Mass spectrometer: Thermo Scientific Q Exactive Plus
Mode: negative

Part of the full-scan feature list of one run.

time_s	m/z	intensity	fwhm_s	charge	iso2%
7	96.960	1.1e5	19	-	-
7	89.025	8.8e5	5	-	-
7	88.988	7.1e5	2	-	-
8	88.988	7.0e5	1	-	-
9	101.025	2.6e5	22	-	-
10	88.988	7.7e5	4	1	-
10	88.004	1.1e5	39	-	-
13	112.986	4.8e5	2	-	-
16	87.009	1.6e5	5	-	-
19	88.988	6.2e5	5	-	-
20	112.986	5.0e5	4	-	-
22	89.025	8.3e5	8	-	-
22	87.009	1.5e5	4	-	-
24	88.988	7.1e5	6	-	-
27	89.025	8.1e5	5	-	-
27	112.986	5.1e5	9	-	-
27	146.939	3.1e5	13	-	-
31	91.004	1.6e5	10	-	-
32	88.988	6.2e5	6	-	-
33	96.960	1.0e5	15	-	-
34	88.988	5.4e5	3	-	-
36	146.966	2.6e5	14	-	-
37	209.950	6.4e5	2	1	-
38	306.940	3.3e5	2	-	-
38	192.959	3.0e5	2	-	-
38	275.906	1.3e5	5	-	-
38	175.969	7.6e5	5	1	15
38	304.909	1.8e5	3	1	-
38	148.950	1.1e5	4	-	-
38	418.890	9.1e4	3	-	-
38	312.917	8.7e4	4	-	-
39	403.930	2.0e5	3	1	50
39	91.004	1.6e5	11	-	-
39	959.379	1.1e5	3	-	-
39	340.947	8.8e4	5	-	-
40	474.923	9.5e5	2	1	20
40	588.904	9.2e5	2	1	34
40	402.917	9.1e5	3	-	-
40	587.907	8.4e5	2	-	-
40	729.882	8.4e5	2	-	-
